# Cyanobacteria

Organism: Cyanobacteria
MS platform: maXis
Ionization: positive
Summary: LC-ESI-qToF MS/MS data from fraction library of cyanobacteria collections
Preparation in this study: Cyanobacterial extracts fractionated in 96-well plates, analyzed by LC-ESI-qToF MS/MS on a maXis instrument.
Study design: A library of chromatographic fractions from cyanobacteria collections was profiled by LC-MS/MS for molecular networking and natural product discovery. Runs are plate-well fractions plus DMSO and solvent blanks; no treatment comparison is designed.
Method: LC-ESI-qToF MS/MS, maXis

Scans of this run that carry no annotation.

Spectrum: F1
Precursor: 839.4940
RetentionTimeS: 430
mz_array: [96.9242, 125.1368, 135.0507, 140.1187, 226.9537, 231.0979, 241.0294, 288.9188, 295.1536, 296.1513, 306.0880, 372.1418, 397.1874, 399.2720, 422.8470, 441.2802, 463.1085, 472.3238, 474.2852, 483.1905, 493.2642, 521.3060, 567.3134, 568.3104, 569.1283, 634.8890, 691.4039, 706.1418, 706.8915, 721.7161, 759.2886, 765.4373, 766.4314, 794.9726, 832.1647, 837.4307]
intensity_array: [0.408, 0.313, 0.299, 0.347, 0.333, 0.320, 0.292, 0.313, 1.000, 0.565, 0.333, 0.360, 0.435, 0.347, 0.320, 0.320, 0.347, 0.388, 0.320, 0.320, 0.850, 0.340, 0.864, 0.660, 0.360, 0.306, 0.347, 0.313, 0.313, 0.327, 0.299, 0.619, 0.449, 0.367, 0.327, 0.469]

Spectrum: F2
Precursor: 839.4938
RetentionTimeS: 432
mz_array: [125.0980, 171.0289, 173.8647, 181.1191, 198.0502, 226.9518, 295.1503, 296.1560, 323.1382, 350.1506, 352.8409, 369.2028, 375.1849, 397.1843, 398.1867, 399.1870, 419.2358, 447.7169, 493.2781, 494.2873, 498.9529, 567.3124, 568.3135, 569.3258, 589.3607, 661.4919, 663.4022, 665.4649, 669.3493, 670.3527, 691.4010, 765.4380, 766.4362, 767.4493, 835.5599, 837.9053]
intensity_array: [0.081, 0.078, 0.078, 0.183, 0.084, 0.154, 0.639, 0.098, 0.076, 0.080, 0.073, 0.093, 0.107, 0.681, 0.170, 0.175, 0.138, 0.100, 0.819, 0.201, 0.080, 1.000, 0.257, 0.094, 0.080, 0.080, 0.100, 0.076, 0.548, 0.245, 0.113, 0.701, 0.484, 0.130, 0.074, 0.078]

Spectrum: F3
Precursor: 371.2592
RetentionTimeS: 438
mz_array: [192.1096, 196.9199, 201.0836, 219.1773, 225.1158, 226.9561, 227.1000, 238.0780, 241.1062, 243.2141, 257.1892, 285.1317, 285.2224, 286.1475, 301.1699, 329.2483, 335.7725, 351.1003, 352.6646, 364.0385, 368.4147, 369.2382, 369.3321]
intensity_array: [0.060, 0.078, 0.075, 0.075, 0.078, 0.073, 0.073, 0.068, 0.066, 0.092, 0.087, 0.061, 0.075, 0.066, 0.075, 0.105, 0.080, 0.071, 0.087, 0.085, 0.070, 1.000, 0.082]

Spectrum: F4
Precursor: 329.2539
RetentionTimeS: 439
mz_array: [105.0755, 117.0706, 119.0473, 119.0842, 121.1039, 131.0812, 133.0982, 135.0478, 143.0808, 159.1137, 161.0885, 161.1365, 165.1274, 169.1050, 171.1156, 173.1337, 187.1403, 201.1319, 203.1770, 221.1105, 224.1042, 241.1933, 245.1498, 255.1748, 273.1839, 283.2065, 287.1004, 295.1107, 295.2395, 303.1585, 306.1564, 309.0117, 311.2283, 313.2665, 327.2034, 327.2326]
intensity_array: [0.356, 0.541, 0.393, 0.659, 0.356, 0.651, 0.466, 0.363, 0.659, 0.918, 0.378, 0.422, 0.459, 0.430, 0.689, 0.667, 0.578, 0.792, 0.518, 0.385, 0.363, 0.578, 0.459, 0.489, 0.378, 1.000, 0.511, 0.422, 0.496, 0.393, 0.385, 0.422, 0.496, 0.437, 0.496, 0.466]

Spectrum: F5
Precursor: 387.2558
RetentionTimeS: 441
mz_array: [181.0863, 188.1085, 191.0671, 191.1066, 199.1172, 216.1085, 217.1165, 221.1136, 231.0915, 245.1089, 257.1532, 258.1595, 259.1608, 261.1506, 262.1493, 271.1682, 273.1451, 275.1582, 278.1475, 285.1409, 287.1602, 299.1630, 300.1634, 303.1903, 311.2545, 312.2532, 327.1881, 335.7321, 343.2305, 344.2199, 367.2189, 369.2360, 370.2392, 381.3190, 385.2344, 385.7038]
intensity_array: [0.138, 0.125, 0.247, 0.218, 0.130, 0.222, 0.475, 0.337, 0.140, 0.345, 0.142, 0.732, 0.205, 0.249, 0.130, 0.136, 0.387, 0.328, 0.184, 0.234, 0.291, 0.709, 0.324, 0.167, 0.862, 0.167, 0.153, 0.167, 0.169, 0.142, 0.149, 0.787, 0.272, 0.132, 1.000, 0.132]

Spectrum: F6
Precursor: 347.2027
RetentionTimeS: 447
mz_array: [106.0690, 115.0534, 117.0667, 125.9840, 132.0901, 145.0975, 149.0947, 152.0424, 161.1343, 162.0958, 171.0390, 177.0913, 187.1490, 189.1227, 211.1175, 215.1737, 216.1470, 217.0873, 219.1289, 243.1098, 249.8935, 255.1785, 257.1534, 267.1555, 267.2303, 269.2252, 271.1854, 273.1417, 281.1843, 300.2001, 309.2783, 328.2281, 329.2480, 329.8940, 341.1813, 345.1697]
intensity_array: [0.746, 0.746, 0.793, 0.793, 0.793, 0.873, 0.778, 0.683, 0.873, 0.698, 0.731, 0.635, 0.603, 0.619, 0.778, 0.683, 0.778, 0.762, 0.698, 0.826, 0.714, 0.810, 0.905, 0.619, 0.969, 0.619, 0.698, 0.698, 0.762, 0.651, 0.826, 0.857, 1.000, 0.714, 0.619, 0.746]

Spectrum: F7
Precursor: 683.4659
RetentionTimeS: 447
mz_array: [103.9845, 137.0641, 146.0701, 155.0611, 161.1343, 167.0283, 169.1054, 174.0717, 201.0638, 232.0359, 239.0948, 249.0762, 257.1031, 265.1327, 269.1011, 329.8723, 341.1775, 342.1782, 344.1981, 357.1715, 358.1715, 371.2194, 380.1828, 385.2312, 401.2861, 403.2340, 421.1699, 520.2332, 541.3248, 577.3948, 597.3587, 665.4395, 679.4500, 680.3164, 680.4484, 681.3203]
intensity_array: [0.069, 0.088, 0.069, 0.086, 0.073, 0.064, 0.065, 0.065, 0.078, 0.090, 0.147, 0.081, 0.167, 0.078, 0.070, 0.097, 1.000, 0.229, 0.069, 0.301, 0.121, 0.096, 0.072, 0.145, 0.070, 0.064, 0.064, 0.074, 0.086, 0.066, 0.064, 0.078, 0.065, 0.231, 0.090, 0.220]

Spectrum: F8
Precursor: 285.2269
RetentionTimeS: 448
mz_array: [81.9202, 88.8616, 106.0752, 131.0840, 140.1185, 141.0648, 144.0852, 145.0999, 147.1111, 161.0965, 169.1054, 171.1081, 173.1304, 180.1049, 183.1164, 185.0991, 195.0699, 200.1505, 201.1637, 202.1688, 203.1396, 209.0492, 209.1269, 212.1512, 215.0687, 237.0320, 241.1943, 242.2542, 243.1782, 267.1718, 267.2088, 268.3133, 282.2790, 283.1859]
intensity_array: [0.473, 0.321, 0.402, 0.491, 0.446, 0.411, 0.384, 0.357, 0.393, 0.330, 0.554, 0.446, 0.786, 0.464, 0.304, 0.491, 0.437, 0.429, 0.821, 0.366, 0.321, 0.375, 0.420, 0.384, 0.420, 0.348, 0.304, 0.330, 0.339, 0.393, 1.000, 0.473, 0.393, 0.402]

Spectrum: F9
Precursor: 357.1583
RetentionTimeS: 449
mz_array: [78.9978, 111.0351, 117.0732, 124.9652, 148.9709, 152.9863, 168.9760, 170.9688, 173.8277, 181.0008, 181.0249, 181.9660, 184.0068, 185.0016, 185.9910, 189.9777, 215.0045, 219.0506, 222.7809, 227.0341, 227.0621, 230.9977, 233.0805, 233.9960, 246.9731, 250.0447, 268.1650, 317.1152, 319.1777, 324.2145, 335.6887, 337.1270, 337.1854, 353.2966, 355.1320, 355.2801]
intensity_array: [0.071, 0.068, 0.066, 0.055, 0.054, 0.066, 0.058, 0.051, 0.057, 0.061, 0.065, 0.058, 0.065, 0.058, 0.050, 0.054, 0.064, 0.055, 0.051, 0.058, 0.084, 0.061, 0.075, 0.078, 0.061, 0.069, 0.065, 0.054, 0.053, 0.076, 0.057, 0.057, 0.083, 0.051, 0.051, 1.000]

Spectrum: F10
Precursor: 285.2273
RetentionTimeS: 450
mz_array: [109.1058, 117.0714, 127.1462, 127.9959, 131.0849, 142.0760, 154.1332, 157.1009, 159.1181, 161.1320, 162.0681, 168.9891, 171.1178, 175.1047, 184.1311, 185.1283, 198.1033, 201.1622, 221.0721, 225.1190, 225.1608, 231.1128, 231.1401, 238.1058, 241.9261, 243.1659, 251.1412, 251.1917, 265.2529, 267.2117, 271.2244, 282.9617, 283.1425, 283.2007, 283.2802, 285.2230]
intensity_array: [0.085, 0.086, 0.080, 0.081, 0.134, 0.085, 0.100, 0.088, 0.078, 0.076, 0.086, 0.076, 0.076, 0.081, 0.093, 0.105, 0.088, 0.195, 0.086, 0.078, 0.183, 0.080, 0.093, 0.085, 0.086, 0.136, 0.086, 0.086, 0.076, 0.281, 0.076, 0.076, 0.136, 0.115, 0.215, 1.000]

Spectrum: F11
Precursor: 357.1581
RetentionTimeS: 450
mz_array: [105.0019, 113.9716, 137.1285, 143.0914, 159.1197, 185.0041, 191.0795, 196.9452, 201.1176, 203.1209, 203.9983, 207.0398, 212.1774, 221.0258, 223.0246, 235.0629, 243.0728, 244.2814, 245.0815, 253.0752, 253.1037, 256.0577, 283.2497, 284.1313, 290.0800, 303.1317, 305.2561, 315.2821, 319.1637, 325.2009, 326.7245, 342.2037, 352.1007, 355.1394, 355.2834, 355.3694]
intensity_array: [0.059, 0.059, 0.061, 0.080, 0.071, 0.079, 0.076, 0.080, 0.070, 0.065, 0.085, 0.082, 0.070, 0.070, 0.067, 0.067, 0.074, 0.089, 0.067, 0.067, 0.083, 0.086, 0.076, 0.074, 0.062, 0.080, 0.061, 0.064, 0.086, 0.101, 0.068, 0.079, 0.073, 0.082, 1.000, 0.068]

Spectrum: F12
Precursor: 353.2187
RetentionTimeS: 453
mz_array: [124.0816, 135.1179, 142.1546, 161.0464, 183.0178, 183.1120, 183.2306, 185.0157, 218.0656, 219.0955, 221.0500, 233.0751, 243.1448, 245.1817, 253.1264, 267.1652, 268.1632, 273.1810, 274.1853, 275.1660, 285.1743, 287.1731, 290.6809, 296.2451, 296.2794, 307.1793, 313.1661, 313.2295, 314.2011, 315.2829, 317.1764, 331.2919, 332.2120, 343.2693, 351.1911, 351.2445]
intensity_array: [0.232, 0.191, 0.206, 0.335, 0.211, 0.242, 0.309, 0.247, 0.278, 0.222, 0.237, 0.309, 0.196, 0.263, 0.206, 0.587, 0.304, 1.000, 0.618, 0.278, 0.453, 0.247, 0.263, 0.273, 0.196, 0.273, 0.232, 0.283, 0.206, 0.227, 0.222, 0.227, 0.361, 0.216, 0.361, 0.387]

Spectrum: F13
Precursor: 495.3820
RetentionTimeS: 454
mz_array: [119.0781, 134.1086, 140.0715, 144.0758, 149.0925, 157.0528, 182.0789, 207.0972, 229.2154, 248.1875, 248.7751, 257.1924, 266.1970, 267.1606, 268.1681, 269.1667, 271.1196, 285.1697, 287.1765, 294.1450, 304.2104, 327.1948, 362.2909, 362.8024, 371.2973, 371.7982, 372.3057, 380.3045, 380.8069, 392.2282, 429.2964, 439.2462, 453.3284, 457.3252, 492.3769, 493.3039]
intensity_array: [0.081, 0.109, 0.076, 0.095, 0.086, 0.081, 0.090, 0.078, 0.081, 0.140, 0.086, 0.109, 0.092, 1.000, 0.225, 0.081, 0.085, 0.542, 0.083, 0.088, 0.088, 0.078, 0.275, 0.173, 0.190, 0.085, 0.152, 0.093, 0.097, 0.088, 0.086, 0.078, 0.111, 0.131, 0.147, 0.164]

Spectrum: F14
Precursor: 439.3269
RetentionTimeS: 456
mz_array: [60.9064, 92.9738, 117.8390, 133.0825, 140.9183, 147.1256, 148.0710, 157.1001, 159.1221, 175.1501, 184.1227, 185.0856, 194.0428, 231.1732, 266.1384, 267.2402, 271.1915, 273.0596, 274.1658, 279.1944, 287.1788, 295.2415, 310.1773, 313.0877, 342.1778, 352.2201, 374.3175, 379.9954, 387.1793, 392.2161, 410.0328, 420.2665, 422.2975, 436.2145, 437.2545, 437.2952]
intensity_array: [0.166, 0.137, 0.114, 0.109, 0.142, 0.135, 0.114, 0.117, 0.109, 0.127, 0.117, 0.127, 0.109, 0.174, 0.119, 0.114, 0.117, 0.111, 0.132, 0.117, 0.119, 0.119, 1.000, 0.119, 0.117, 0.109, 0.119, 0.124, 0.119, 0.109, 0.111, 0.119, 0.197, 0.111, 0.135, 0.205]

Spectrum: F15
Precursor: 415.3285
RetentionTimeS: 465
mz_array: [107.0868, 125.0566, 149.1315, 151.0798, 158.9567, 163.1062, 171.1193, 181.0951, 183.1189, 205.1599, 219.2079, 235.2048, 258.1556, 261.2907, 267.2047, 271.1984, 285.1870, 299.1611, 306.0579, 347.2146, 347.2628, 367.2987, 368.2993, 379.3046, 380.2918, 381.3115, 387.3247, 389.3327, 395.2100, 395.2555, 397.3068, 398.3120, 399.3217, 413.2385, 413.2791, 413.3186]
intensity_array: [0.411, 0.242, 0.210, 0.238, 0.254, 0.226, 0.258, 0.569, 0.282, 0.202, 0.206, 0.226, 0.218, 0.226, 0.202, 0.331, 0.355, 0.246, 0.242, 0.214, 0.206, 0.254, 0.214, 0.500, 0.230, 0.311, 0.282, 0.339, 0.311, 0.250, 1.000, 0.476, 0.548, 0.665, 0.311, 0.456]

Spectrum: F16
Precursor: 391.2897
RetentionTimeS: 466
mz_array: [157.1029, 160.1560, 163.1114, 168.0360, 175.0082, 175.1126, 177.1235, 179.0678, 182.1544, 187.9945, 193.0160, 219.2191, 251.1408, 262.1868, 263.1628, 265.1787, 289.1746, 295.3549, 303.1906, 311.1791, 323.1862, 333.1466, 333.2866, 351.1476, 351.3192, 351.7541, 352.1760, 360.6941, 366.1043, 371.1329, 373.2765, 386.2760, 389.2624, 389.3081, 389.3409, 391.2840]
intensity_array: [0.105, 0.129, 0.089, 0.089, 0.095, 0.105, 0.135, 0.125, 0.093, 0.091, 0.097, 0.111, 0.101, 0.276, 0.329, 0.181, 0.127, 0.101, 0.107, 0.099, 0.103, 0.091, 0.093, 0.135, 0.103, 0.105, 0.123, 0.099, 0.111, 0.093, 0.161, 0.101, 0.220, 0.188, 0.097, 1.000]

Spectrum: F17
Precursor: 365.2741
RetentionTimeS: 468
mz_array: [60.0799, 135.1140, 138.0619, 145.1003, 155.0640, 156.0421, 158.9635, 167.0666, 184.2071, 185.1104, 193.0812, 195.1260, 199.1464, 202.0817, 203.1440, 203.1809, 213.1602, 215.1788, 221.0771, 221.1122, 224.2007, 232.1815, 233.1870, 234.1936, 241.1904, 253.1866, 254.1978, 261.1431, 284.2466, 296.1766, 305.1594, 307.2630, 319.0790, 347.2529, 363.2381, 363.2754]
intensity_array: [0.059, 0.096, 0.197, 0.102, 0.080, 0.053, 0.080, 0.079, 0.054, 0.053, 0.080, 0.062, 0.074, 0.054, 0.058, 0.076, 0.094, 0.094, 0.071, 0.057, 0.060, 0.119, 1.000, 0.141, 0.058, 0.099, 0.073, 0.057, 0.058, 0.060, 0.080, 0.082, 0.054, 0.156, 0.159, 0.100]

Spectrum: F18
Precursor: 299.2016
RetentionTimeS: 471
mz_array: [112.9944, 113.1002, 127.8318, 135.1317, 164.1502, 168.1522, 175.1479, 177.1289, 179.1850, 185.1591, 199.1696, 209.1332, 214.2207, 220.2180, 227.0976, 237.0448, 237.2209, 238.2193, 240.2300, 242.1402, 243.1385, 248.9921, 255.2284, 256.2358, 256.2613, 283.1933, 287.0816, 294.1966]
intensity_array: [1.000, 0.763, 0.610, 0.814, 0.712, 0.898, 0.881, 0.695, 0.983, 0.865, 0.932, 0.661, 0.627, 0.610, 0.644, 0.796, 0.678, 0.763, 0.983, 0.712, 0.780, 0.627, 0.559, 0.796, 0.831, 0.796, 0.644, 0.661]

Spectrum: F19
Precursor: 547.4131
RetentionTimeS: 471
mz_array: [147.0415, 183.0177, 197.1300, 209.0296, 222.0957, 223.1232, 232.0431, 237.2287, 249.0424, 254.9027, 255.0838, 273.1195, 293.1257, 293.1789, 294.1838, 295.1968, 296.1765, 297.1775, 311.1913, 312.1917, 313.9977, 325.1405, 329.2004, 330.1987, 330.2240, 357.2066, 373.2141, 375.2508, 414.2439, 419.2087, 419.3758, 499.3135, 538.3433, 545.3374, 545.3715, 545.9106]
intensity_array: [0.051, 0.045, 0.039, 0.051, 0.038, 0.042, 0.043, 0.044, 0.040, 0.040, 0.054, 0.038, 0.043, 1.000, 0.197, 0.043, 0.057, 0.039, 0.348, 0.179, 0.039, 0.044, 0.142, 0.040, 0.044, 0.053, 0.051, 0.041, 0.050, 0.041, 0.048, 0.045, 0.041, 0.062, 0.120, 0.057]

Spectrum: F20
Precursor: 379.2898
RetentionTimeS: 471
mz_array: [97.1047, 114.1014, 123.1124, 129.0657, 153.0581, 168.1006, 174.1352, 179.0678, 187.1114, 189.1616, 209.0871, 215.0965, 225.1523, 226.0850, 243.1012, 255.0457, 263.1551, 267.2278, 275.1064, 277.1138, 288.1347, 293.1782, 294.1838, 299.1995, 301.1362, 303.3541, 308.0798, 311.1878, 312.1911, 317.2101, 323.2699, 329.1970, 339.1370, 362.2228, 376.2763, 377.2625]
intensity_array: [0.094, 0.100, 0.092, 0.094, 0.092, 0.096, 0.104, 0.096, 0.116, 0.096, 0.098, 0.094, 0.104, 0.090, 0.094, 0.092, 0.159, 0.124, 0.102, 0.094, 0.094, 1.000, 0.149, 0.173, 0.096, 0.104, 0.090, 0.595, 0.210, 0.104, 0.110, 0.165, 0.169, 0.094, 0.088, 0.098]

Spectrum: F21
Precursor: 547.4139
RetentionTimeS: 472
mz_array: [112.9900, 153.0185, 153.1293, 163.1469, 183.1145, 185.1562, 204.1037, 209.1560, 209.1848, 215.1251, 219.2160, 222.0955, 228.0522, 242.1492, 243.1723, 266.1225, 277.2067, 291.2237, 293.1785, 294.1792, 295.1817, 298.1696, 308.6701, 311.1903, 312.1937, 313.1621, 314.1808, 314.2690, 329.1982, 330.2102, 338.1844, 372.7524, 389.2032, 425.2281, 545.3712, 545.4317]
intensity_array: [0.036, 0.048, 0.043, 0.037, 0.036, 0.052, 0.040, 0.036, 0.036, 0.038, 0.042, 0.037, 0.037, 0.035, 0.037, 0.047, 0.040, 0.037, 1.000, 0.228, 0.037, 0.037, 0.046, 0.595, 0.158, 0.046, 0.038, 0.043, 0.122, 0.075, 0.035, 0.048, 0.049, 0.038, 0.075, 0.037]

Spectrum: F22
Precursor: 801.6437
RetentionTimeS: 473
mz_array: [215.1012, 247.1643, 252.1170, 254.1531, 293.1797, 294.1814, 295.1700, 301.2119, 311.1882, 312.1973, 315.1799, 329.1987, 330.2007, 334.1958, 363.2547, 365.2135, 369.2525, 389.1992, 411.2509, 428.1058, 439.3132, 439.3507, 456.3193, 463.2778, 465.2928, 476.1378, 505.2543, 547.4027, 548.4045, 549.2773, 549.4105, 579.1572, 585.3090, 588.4333, 637.3707, 799.4841]
intensity_array: [0.054, 0.048, 0.062, 0.060, 1.000, 0.246, 0.050, 0.048, 0.606, 0.088, 0.064, 0.077, 0.052, 0.053, 0.052, 0.048, 0.050, 0.053, 0.096, 0.052, 0.076, 0.047, 0.049, 0.050, 0.078, 0.049, 0.056, 0.828, 0.292, 0.047, 0.103, 0.049, 0.047, 0.059, 0.048, 0.073]

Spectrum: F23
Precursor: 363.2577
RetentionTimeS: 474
mz_array: [110.0726, 116.9722, 135.0775, 165.0872, 173.1306, 175.1085, 180.0694, 181.1243, 199.1497, 209.1129, 212.0703, 220.1471, 223.1308, 234.1588, 235.1292, 235.1574, 236.1337, 249.1469, 259.2038, 261.1464, 262.1513, 262.1897, 263.1627, 275.1628, 276.1627, 277.2216, 286.3108, 293.1743, 299.1921, 314.2337, 322.2354, 345.2419, 346.2446, 361.1640, 361.2182, 361.2809]
intensity_array: [0.050, 0.047, 0.072, 0.047, 0.067, 0.082, 0.068, 0.055, 0.059, 0.047, 0.052, 0.085, 0.160, 0.157, 1.000, 0.070, 0.155, 0.059, 0.066, 0.128, 0.145, 0.056, 0.161, 0.213, 0.078, 0.051, 0.062, 0.054, 0.101, 0.048, 0.047, 0.175, 0.148, 0.084, 0.141, 0.088]

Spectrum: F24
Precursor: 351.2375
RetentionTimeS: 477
mz_array: [126.0447, 128.9957, 131.0837, 135.1202, 137.0233, 143.0649, 151.1559, 159.1125, 161.1348, 169.8625, 175.0610, 178.0360, 194.1264, 206.1249, 208.0065, 217.1935, 217.9157, 227.0047, 235.0952, 235.1283, 236.1296, 261.1817, 291.2716, 295.2217, 301.1535, 309.1513, 311.1573, 327.1591, 330.6802, 333.2436, 333.2896, 334.1780, 338.1665, 349.1793, 349.2162, 349.2838]
intensity_array: [0.315, 0.441, 0.433, 0.331, 0.386, 0.323, 0.417, 0.535, 0.394, 0.347, 0.354, 0.339, 0.354, 0.401, 0.323, 0.386, 0.354, 0.433, 0.661, 0.449, 0.339, 0.394, 0.394, 0.362, 0.362, 0.370, 0.347, 0.559, 0.488, 0.417, 0.968, 0.339, 0.378, 1.000, 0.772, 0.543]

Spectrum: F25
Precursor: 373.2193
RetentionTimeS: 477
mz_array: [95.0854, 118.0706, 133.1035, 135.0439, 141.0864, 149.1341, 167.1060, 171.1020, 178.1157, 181.0281, 183.0339, 186.1408, 186.8094, 187.1150, 195.0315, 199.0404, 201.0418, 204.1466, 205.1602, 212.0503, 217.0586, 218.8687, 225.1434, 249.1838, 271.1299, 274.1566, 287.2290, 293.1767, 294.2138, 295.1909, 307.2207, 320.1465, 337.3106, 358.1524, 371.1582, 371.2575]
intensity_array: [0.241, 0.272, 0.251, 0.230, 0.204, 0.215, 0.220, 0.209, 0.209, 0.246, 0.189, 0.204, 0.272, 0.241, 0.194, 0.241, 0.257, 0.230, 0.278, 0.209, 0.199, 0.230, 0.183, 0.267, 0.230, 0.215, 0.178, 0.220, 0.246, 0.199, 0.335, 0.283, 0.215, 0.204, 0.204, 1.000]

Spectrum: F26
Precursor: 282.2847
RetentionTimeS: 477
mz_array: [99.0798, 111.0816, 114.0887, 124.8944, 126.1326, 128.1066, 131.1042, 135.1179, 139.1123, 139.1499, 141.1243, 142.1214, 145.1003, 149.1294, 150.1347, 155.1458, 167.1472, 167.1755, 168.9894, 170.1557, 173.1308, 181.1968, 189.1635, 191.1734, 198.8832, 199.1893, 207.1730, 210.2053, 217.0352, 225.8816, 227.2087, 228.1426, 247.2398, 248.2487, 264.2657, 265.2499]
intensity_array: [0.236, 0.246, 0.398, 0.277, 0.225, 0.215, 0.304, 0.209, 0.277, 0.293, 0.267, 0.225, 0.230, 0.424, 0.225, 0.257, 0.283, 0.236, 0.209, 0.251, 0.267, 0.246, 0.377, 0.450, 0.319, 0.267, 0.372, 0.209, 0.215, 0.215, 0.230, 0.241, 1.000, 0.220, 0.236, 0.749]

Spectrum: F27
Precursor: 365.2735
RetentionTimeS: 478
mz_array: [106.0264, 109.0998, 111.9791, 127.8387, 133.0301, 151.0017, 158.9670, 167.1087, 177.1873, 179.0670, 180.0748, 181.0683, 192.0496, 192.0744, 210.1102, 220.0658, 227.0588, 229.0485, 231.0680, 238.1678, 243.0672, 245.1538, 247.0646, 255.2048, 259.1049, 260.0251, 269.0922, 273.1032, 282.1260, 287.3112, 324.3015, 347.2536, 362.6815, 363.2582, 363.3262, 365.2687]
intensity_array: [0.051, 0.052, 0.051, 0.064, 0.052, 0.051, 0.065, 0.055, 0.062, 1.000, 0.071, 0.059, 0.056, 0.051, 0.060, 0.051, 0.055, 0.065, 0.055, 0.062, 0.051, 0.055, 0.054, 0.062, 0.054, 0.068, 0.051, 0.059, 0.052, 0.055, 0.068, 0.143, 0.059, 0.091, 0.059, 0.361]

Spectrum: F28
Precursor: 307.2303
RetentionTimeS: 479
mz_array: [95.0835, 97.0969, 111.1152, 123.1167, 125.0925, 125.1192, 129.0861, 133.0989, 135.1152, 139.1124, 139.1499, 149.1341, 151.1143, 157.1230, 162.1090, 163.1547, 165.0951, 165.9862, 172.0928, 179.1878, 185.1565, 193.0134, 193.1931, 199.1753, 203.1441, 221.1833, 235.0544, 235.1734, 248.2422, 258.1447, 258.1671, 291.2668, 301.1468, 304.2568, 305.1562, 305.2561]
intensity_array: [0.510, 0.356, 0.414, 0.452, 0.414, 0.404, 0.529, 0.385, 0.471, 0.375, 0.500, 0.375, 0.394, 0.394, 0.481, 0.385, 0.394, 0.375, 0.471, 0.414, 0.442, 0.442, 0.356, 0.462, 0.606, 0.654, 0.385, 0.385, 0.442, 0.452, 0.452, 0.375, 0.414, 0.519, 0.856, 1.000]

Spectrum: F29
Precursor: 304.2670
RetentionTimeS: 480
mz_array: [59.0904, 108.0813, 119.0477, 121.0960, 123.1180, 133.0987, 145.0953, 146.0655, 153.1194, 159.1148, 167.0414, 183.0309, 184.1015, 189.1257, 189.1671, 193.1114, 199.0457, 203.1068, 204.1122, 207.1441, 207.1807, 219.0597, 223.0959, 239.0466, 241.2395, 247.1204, 252.1548, 253.2083, 261.1684, 277.1002, 277.1532, 281.1623, 288.2661, 299.1119, 302.1271]
intensity_array: [0.516, 0.452, 0.726, 0.431, 0.737, 0.547, 0.463, 0.726, 0.474, 0.568, 0.474, 0.526, 0.431, 0.547, 0.547, 0.610, 0.474, 0.663, 0.568, 0.610, 0.505, 0.579, 0.495, 0.474, 0.442, 0.484, 0.589, 0.495, 0.642, 0.452, 0.526, 1.000, 0.431, 0.442, 0.537]

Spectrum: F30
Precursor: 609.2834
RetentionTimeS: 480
mz_array: [105.0713, 197.1074, 205.0801, 208.0377, 334.9347, 336.2618, 367.1924, 368.1927, 421.3053, 440.7200, 458.2343, 475.2695, 476.2090, 477.2307, 478.2293, 485.2295, 487.2056, 487.2816, 500.2205, 503.2417, 504.2582, 515.2376, 517.2258, 521.2311, 523.2344, 531.2324, 532.2437, 535.2531, 549.2285, 550.2524, 551.2541, 559.2335, 577.2549, 592.2645, 605.2512, 607.4745]
intensity_array: [0.299, 0.293, 0.340, 0.257, 0.246, 0.251, 0.618, 0.629, 0.272, 0.251, 0.246, 0.257, 1.000, 0.466, 0.293, 0.676, 0.277, 0.272, 0.476, 0.618, 0.361, 0.403, 0.361, 0.388, 0.288, 0.288, 0.471, 0.398, 0.487, 0.498, 0.738, 0.398, 0.272, 0.524, 0.283, 0.277]
